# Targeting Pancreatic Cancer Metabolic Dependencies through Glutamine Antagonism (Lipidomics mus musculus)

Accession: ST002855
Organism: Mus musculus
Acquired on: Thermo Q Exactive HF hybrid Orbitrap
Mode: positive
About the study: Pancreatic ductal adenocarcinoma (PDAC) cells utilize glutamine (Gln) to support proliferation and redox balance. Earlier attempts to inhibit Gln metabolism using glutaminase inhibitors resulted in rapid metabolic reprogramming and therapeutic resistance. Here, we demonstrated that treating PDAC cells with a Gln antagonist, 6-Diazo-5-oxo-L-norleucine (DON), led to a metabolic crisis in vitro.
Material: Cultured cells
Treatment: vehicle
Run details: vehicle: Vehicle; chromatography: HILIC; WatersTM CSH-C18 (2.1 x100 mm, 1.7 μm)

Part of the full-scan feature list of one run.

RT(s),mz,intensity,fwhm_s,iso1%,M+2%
1164,356.9752,1.8e4,15,-,-
1165,450.8928,1.1e5,17,-,-
1165,389.8648,2.6e4,16,-,-
1165,492.8828,1.6e4,23,-,-
1167,446.8976,7.4e4,17,-,-
1167,356.8972,7.2e4,16,-,-
1167,370.9128,6.7e4,16,-,-
1167,391.8583,6.0e4,15,29,23
1167,460.9124,5.6e4,15,-,-
1167,375.0069,4.9e4,16,-,-
1167,452.8872,3.4e4,16,-,-
1167,608.8025,2.6e4,13,-,-
1167,516.8433,2.4e4,12,-,-
1167,392.0221,2.1e4,12,-,-
1167,461.8743,2.0e4,16,-,-
1167,594.8219,2.0e4,15,-,-
1167,473.8245,1.9e4,10,-,-
1167,598.8024,1.8e4,13,-,-
1167,535.7571,1.8e4,9,-,-
1167,412.8408,1.7e4,12,-,-
1167,360.9915,1.7e4,16,-,-
1167,547.7967,1.5e4,13,-,-
1167,382.8458,1.5e4,9,-,-
1167,697.6981,1.5e4,8,-,-
1167,509.7939,1.4e4,10,-,-
1167,598.7660,1.4e4,13,-,-
1167,596.8228,1.4e4,15,-,-
1167,454.8510,1.4e4,15,-,-
1167,520.9861,1.3e4,9,-,-
1168,377.8058,1.7e5,10,8,26
1168,358.8442,1.7e5,10,-,-
1168,520.7856,1.6e5,10,16,32
1168,434.8764,1.6e5,13,11,54
1168,565.8197,1.4e5,10,15,-
1168,448.8558,1.4e5,12,15,40
1168,551.8040,1.3e5,10,15,28
1168,408.8456,1.3e5,13,-,-
1168,434.8401,1.3e5,10,12,42
1168,420.8608,1.2e5,12,14,92
1168,566.7548,1.0e5,9,18,32
